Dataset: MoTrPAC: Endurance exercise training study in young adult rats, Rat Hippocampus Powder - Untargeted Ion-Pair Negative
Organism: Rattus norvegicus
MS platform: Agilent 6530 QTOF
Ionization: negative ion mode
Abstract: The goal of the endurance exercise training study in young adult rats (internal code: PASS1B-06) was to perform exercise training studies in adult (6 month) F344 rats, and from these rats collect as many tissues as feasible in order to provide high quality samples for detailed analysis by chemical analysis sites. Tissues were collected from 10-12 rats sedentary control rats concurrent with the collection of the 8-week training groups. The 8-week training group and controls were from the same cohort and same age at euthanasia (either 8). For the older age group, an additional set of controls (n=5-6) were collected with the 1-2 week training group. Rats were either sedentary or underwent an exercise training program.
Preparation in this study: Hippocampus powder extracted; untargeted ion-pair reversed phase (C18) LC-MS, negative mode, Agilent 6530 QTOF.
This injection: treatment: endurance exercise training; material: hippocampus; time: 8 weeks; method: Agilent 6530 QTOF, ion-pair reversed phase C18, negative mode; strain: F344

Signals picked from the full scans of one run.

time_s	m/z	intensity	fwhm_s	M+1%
925	610.315	1.1e3	5	-
925	387.026	1.0e3	24	-
926	633.352	3.4e3	10	55
926	648.250	3.0e3	8	39
926	750.317	2.4e3	8	51
926	506.324	2.3e3	9	-
926	1101.708	2.2e3	5	72
926	729.388	2.1e3	8	48
926	774.565	2.0e3	7	-
926	395.248	1.8e3	6	-
926	835.294	1.1e3	12	-
926	846.531	1.0e3	6	-
926	783.244	9.9e2	5	-
926	917.300	9.9e2	5	-
926	390.312	9.6e2	23	-
927	1178.180	3.7e3	10	42
927	747.342	2.0e3	11	-
927	631.379	1.5e3	10	-
927	904.562	1.0e3	5	-
928	491.239	3.7e3	5	-
928	511.305	3.1e3	6	44
928	821.435	2.8e3	5	52
928	655.473	2.7e3	5	-
928	497.188	2.3e3	5	-
928	656.478	2.1e3	4	-
928	933.557	2.0e3	6	74
928	907.539	1.6e3	5	67
928	576.216	1.4e3	5	-
928	832.516	1.3e3	8	-
928	457.401	1.2e3	5	-
928	930.581	1.1e3	7	-
928	579.191	9.4e2	5	-
929	603.439	1.6e3	5	-
929	678.396	1.5e3	9	-
929	435.252	1.4e3	10	-
929	762.434	1.1e3	4	-
929	509.145	1.0e3	5	-
929	573.242	1.0e3	5	-
930	769.274	4.1e3	5	22
930	854.253	2.7e3	6	56
930	984.149	2.6e3	6	35
930	681.323	2.4e3	5	-
930	253.217	2.0e3	4	-
930	939.232	1.9e3	6	-
930	335.221	1.6e3	6	-
930	681.370	1.6e3	9	41
930	1094.654	1.4e3	6	-
930	1120.667	1.3e3	4	51
930	483.299	1.2e3	9	-
930	949.538	1.1e3	5	-
930	474.976	1.0e3	7	-
930	654.364	9.7e2	11	-
931	1024.209	1.9e3	6	-
931	439.276	1.6e3	5	-
931	1109.186	1.6e3	5	-
931	1194.162	1.3e3	6	-
931	704.375	1.1e3	8	-
931	602.339	9.3e2	8	-
931	704.411	9.2e2	5	-
932	776.192	2.5e3	7	-
932	518.287	1.7e3	6	-
932	861.173	1.6e3	8	-
932	608.324	1.5e3	6	-
932	1031.126	1.4e3	7	-
932	579.439	1.4e3	4	-
932	537.320	1.4e3	9	-
932	444.306	1.0e3	5	-
933	606.239	2.7e3	7	28
933	634.219	2.3e3	7	-
933	691.216	2.1e3	6	32
933	762.504	2.1e3	5	-
933	883.544	1.8e3	6	71
933	725.324	1.6e3	7	-
933	946.149	1.5e3	7	-
933	906.582	1.5e3	7	-
933	1116.102	1.4e3	6	-
933	994.538	1.1e3	5	-
933	527.329	9.9e2	8	-
933	1150.806	9.9e2	4	-
934	549.243	4.1e3	7	37
934	555.192	3.8e3	9	26
934	799.412	3.7e3	5	48
934	485.145	3.6e3	9	36
934	558.262	3.3e3	6	32
934	1040.655	2.7e3	5	83
934	909.561	2.6e3	6	80
934	1037.681	2.2e3	4	78
934	640.168	1.9e3	8	-
934	881.415	1.7e3	5	-
934	884.388	1.7e3	4	42
934	643.237	1.5e3	6	-
934	719.197	1.2e3	6	-
934	743.444	1.1e3	11	52
934	1049.842	1.0e3	8	83
934	728.216	9.6e2	6	-
934	847.481	9.5e2	4	-
934	727.391	9.3e2	5	-
935	796.437	3.9e3	6	61
935	631.256	3.7e3	7	-
935	558.166	3.0e3	8	30
935	716.236	2.3e3	8	-
935	793.461	2.2e3	6	45
935	637.196	2.0e3	7	-
935	801.214	1.8e3	8	-
935	339.206	1.7e3	4	-
935	725.150	1.4e3	4	-
935	782.572	1.4e3	6	-
935	728.120	1.4e3	4	-
935	886.190	1.2e3	6	-
935	538.350	1.1e3	12	46
935	790.580	1.1e3	14	64
935	722.172	9.3e2	6	-
936	390.269	4.0e3	5	-
936	546.285	2.4e3	5	-
936	471.261	2.0e3	11	-
936	541.327	1.8e3	10	-
936	971.171	1.4e3	5	-
936	407.257	1.2e3	6	-
937	511.305	3.2e3	7	41
937	873.502	1.8e3	6	63
937	971.866	1.6e3	9	59
937	520.315	1.6e3	5	-
937	609.350	1.5e3	10	-
937	812.584	1.1e3	9	56
937	482.169	1.1e3	9	-
937	475.246	9.5e2	5	-
938	1042.610	1.3e3	5	-
938	711.284	1.2e3	10	-
938	699.390	1.1e3	9	-
938	939.521	1.0e3	36	-
938	707.389	9.7e2	14	-
939	1032.567	3.6e3	5	47
939	1117.544	3.3e3	5	33
939	947.586	2.9e3	6	73
939	572.331	2.0e3	8	-
939	957.633	1.8e3	5	50
939	983.647	1.6e3	5	-
939	402.299	1.2e3	9	-
939	870.525	1.1e3	6	-
939	1196.899	1.0e3	8	-
939	1068.626	1.0e3	6	-
940	571.337	3.5e3	10	-
940	279.233	2.9e3	6	-
940	568.358	2.8e3	6	-
940	605.456	2.6e3	6	42
940	629.282	2.6e3	9	-
940	361.236	1.5e3	8	-
940	868.566	1.3e3	37	-
940	714.257	1.2e3	9	-
940	676.384	9.2e2	12	-
941	626.305	2.9e3	5	25
941	364.210	2.2e3	8	-
941	494.328	1.3e3	10	-
941	656.316	1.1e3	6	-
941	921.507	9.7e2	8	84
942	564.366	2.8e3	10	39
942	433.288	1.6e3	7	-
942	998.168	1.5e3	6	-
942	481.123	1.2e3	14	-
942	565.365	1.2e3	9	-
942	644.312	9.6e2	8	-
943	626.344	2.2e3	6	-
943	634.339	2.0e3	11	-
943	297.153	2.0e3	40	-
943	438.298	9.3e2	14	-
944	409.268	1.3e3	8	-
944	923.525	1.3e3	21	-
944	886.574	1.0e3	12	-
944	621.336	9.9e2	8	-
944	63.993	9.2e2	11	-
945	1062.018	3.2e3	4	-
945	568.351	1.7e3	8	-
945	541.368	1.6e3	9	-
945	565.288	1.2e3	8	-
945	905.515	1.1e3	20	61
945	931.522	1.1e3	16	-
945	968.231	1.1e3	9	-
945	907.251	9.2e2	7	-
946	627.433	1.6e3	4	-
946	628.321	1.3e3	20	-
947	540.366	2.5e3	10	-
947	952.403	2.4e3	7	51
947	1095.217	2.1e3	8	-
948	464.313	3.5e3	6	-
948	925.263	3.3e3	8	-
948	465.321	2.0e3	6	-
948	798.274	1.5e3	8	-
948	1122.996	1.4e3	20	-
948	671.333	1.4e3	8	-
949	415.307	3.3e3	6	-
949	584.379	1.4e3	12	-
950	596.356	2.5e3	4	37
950	506.326	1.6e3	7	-
952	389.305	4.0e3	12	35
952	611.370	2.6e3	9	-
952	566.382	2.0e3	9	45
952	1032.369	1.8e3	8	55
952	610.372	1.5e3	13	-
952	414.227	1.5e3	7	-
952	701.400	1.2e3	11	-
952	411.252	1.2e3	6	-
952	909.269	9.7e2	4	-
953	569.358	4.0e3	7	-
953	877.498	1.8e3	6	80
953	800.393	1.1e3	8	-
953	898.506	1.1e3	28	-
953	491.322	9.5e2	15	-
954	715.415	3.0e3	8	45
954	305.249	2.4e3	6	-
954	712.438	1.5e3	12	-
954	868.556	1.1e3	11	-
954	387.253	1.1e3	15	-
954	1039.230	1.0e3	7	-
955	390.227	1.3e3	4	-
955	914.242	9.9e2	5	-
956	474.978	9.2e2	22	-
957	552.353	3.1e3	9	35
957	1075.151	2.9e3	5	-
957	1160.129	2.5e3	6	32
957	574.332	1.7e3	9	-
957	1012.183	1.1e3	5	-
957	112.986	1.0e3	33	-
958	647.291	1.9e3	5	-
958	390.312	1.2e3	12	-
958	416.309	1.1e3	5	-
958	961.623	9.4e2	4	-
959	1003.674	3.7e3	6	59
959	1088.649	2.7e3	6	67
959	562.357	2.5e3	7	32
959	1173.629	1.6e3	6	56
959	283.265	1.5e3	10	-
959	568.359	1.2e3	25	-
960	749.359	2.1e3	9	39
960	1051.516	1.7e3	10	39
960	834.530	1.3e3	8	-
960	753.335	1.2e3	8	-
960	805.621	1.1e3	19	-
961	837.311	1.8e3	9	-
961	789.444	1.5e3	6	80
961	1105.741	1.5e3	6	69
961	922.287	9.8e2	7	56
962	746.384	1.8e3	9	34
962	828.611	1.6e3	5	-
962	729.593	1.2e3	25	-
962	831.359	1.1e3	11	-
963	618.432	3.5e3	6	61
963	863.575	3.4e3	7	67
963	752.332	2.4e3	10	-
963	508.340	2.2e3	9	-
963	811.678	2.0e3	5	39
963	506.327	2.0e3	8	36
963	700.436	1.9e3	6	-
963	945.576	1.8e3	5	55
963	143.991	1.8e3	9	-
963	948.553	1.5e3	8	69
963	923.864	1.3e3	8	92
963	437.144	1.3e3	10	-
963	834.336	1.2e3	11	-
963	576.374	1.2e3	7	-
963	583.245	1.0e3	7	-
963	592.167	1.0e3	6	-
963	1056.817	1.0e3	4	-
963	668.222	9.8e2	4	-
964	425.188	3.0e3	8	21
964	504.217	2.7e3	8	42
964	507.192	2.3e3	7	-
964	589.193	1.9e3	6	-
964	586.220	1.8e3	8	-
965	1096.221	2.9e3	12	45
965	501.243	2.4e3	7	49
965	697.462	1.4e3	5	-
965	589.198	1.1e3	6	-
965	805.628	9.6e2	19	-
966	696.346	1.6e3	9	-
966	931.530	1.1e3	49	-
967	781.323	1.3e3	8	-
968	866.300	1.9e3	8	-
968	951.278	1.1e3	12	67
969	528.475	1.1e3	8	-
969	1036.255	1.0e3	12	-
970	611.544	2.4e3	6	41
970	641.478	1.2e3	10	-
970	669.457	9.8e2	16	-
971	667.489	4.0e3	6	43
971	413.268	2.8e3	7	41
971	527.259	2.0e3	6	-
971	752.466	1.7e3	6	-
971	854.627	1.6e3	7	69
971	498.245	1.5e3	7	-
971	732.453	1.3e3	6	-
971	612.236	1.2e3	10	-
971	644.449	1.1e3	8	-
972	530.232	3.8e3	7	-
972	670.465	3.6e3	5	44
972	904.555	1.4e3	8	-
972	889.723	1.4e3	6	-
972	889.584	1.3e3	7	-
972	717.505	1.2e3	5	-
972	908.534	9.9e2	19	52
972	1124.207	9.6e2	43	-
973	533.207	2.7e3	6	-
973	463.160	1.5e3	8	-
973	312.172	1.3e3	32	-
973	615.211	1.1e3	7	-
974	949.881	1.2e3	10	92
974	1026.196	1.0e3	6	-
974	846.525	9.3e2	7	-
976	804.225	3.7e3	8	22
977	634.271	3.4e3	9	36
977	546.316	2.2e3	8	31
977	1059.158	1.9e3	8	46
977	1144.137	1.8e3	8	-
977	628.320	1.0e3	10	-
977	484.276	9.6e2	33	-
978	719.249	3.5e3	8	29
978	974.178	2.6e3	6	26
978	736.057	9.9e2	33	-
978	418.300	9.8e2	5	-
979	889.202	2.3e3	8	-
979	793.532	1.2e3	16	-
980	913.766	9.2e2	16	-
981	629.451	9.4e2	8	-
982	444.316	1.6e3	9	-
982	933.542	1.3e3	42	-
982	569.358	1.2e3	10	-
982	854.521	1.1e3	7	36
982	934.532	1.1e3	28	-
982	883.514	1.1e3	17	-
983	492.320	1.9e3	11	-
983	491.326	1.1e3	19	-
984	445.368	1.2e3	6	-
984	882.514	9.8e2	25	-
985	486.877	2.2e3	71	-
985	1049.513	1.0e3	7	-
986	443.249	1.4e3	7	-
987	633.043	9.8e2	26	-
987	929.111	9.8e2	35	-
987	1104.466	9.7e2	6	-
988	467.287	1.5e3	6	-
988	913.584	1.2e3	5	51
989	566.101	1.0e3	15	-
990	357.279	1.3e3	4	-
991	401.899	2.7e3	63	-
991	861.505	2.5e3	6	43
991	580.344	1.5e3	5	-
991	1094.015	1.4e3	8	77
991	819.598	1.4e3	10	-
991	576.376	9.3e2	32	-
991	513.992	9.3e2	10	-
992	1083.024	3.3e3	10	106
992	953.041	1.7e3	65	-
992	316.921	1.6e3	28	-
992	1157.993	1.4e3	6	139
992	269.249	1.1e3	11	-
992	781.081	9.3e2	48	-
992	551.032	9.2e2	40	-
993	1115.501	2.7e3	8	114
993	1104.029	1.2e3	7	94
993	935.528	1.1e3	11	-
993	889.520	9.9e2	17	-
993	1136.497	9.5e2	13	99
994	1094.516	1.8e3	9	-
994	998.744	1.1e3	29	-
995	748.486	1.4e3	10	43
995	1083.723	9.4e2	51	-
996	824.597	1.5e3	18	-
996	598.969	9.7e2	23	-
996	716.458	9.7e2	8	-
997	826.487	1.1e3	16	-
997	527.310	9.9e2	9	-
997	571.371	9.2e2	14	-
998	459.327	1.6e3	7	-
998	851.541	1.3e3	24	-
998	908.540	1.3e3	26	-
998	651.080	1.0e3	9	-
999	572.314	1.1e3	13	-
999	1077.140	9.3e2	41	-
1001	850.537	2.3e3	35	-
1001	825.602	1.1e3	42	-
1001	570.330	9.8e2	10	-
1004	417.322	3.1e3	8	35
1004	1076.500	1.4e3	41	-
1004	873.569	1.0e3	20	-
1005	820.597	1.7e3	12	-
1005	891.534	1.2e3	55	-
1006	544.281	2.3e3	19	57
1006	885.606	9.9e2	12	-
1007	901.593	9.7e2	21	59
1008	481.123	1.0e3	57	-
1008	917.550	9.7e2	9	-
1009	458.332	1.8e3	8	-
1009	1133.449	1.2e3	48	64
1009	847.560	1.2e3	21	-
1009	768.522	1.2e3	20	-
1009	816.574	1.1e3	15	-
1009	63.993	9.7e2	12	-
1010	494.328	1.7e3	27	-
1011	763.539	1.5e3	18	-
1011	801.608	1.3e3	7	-
1011	775.589	1.1e3	46	-
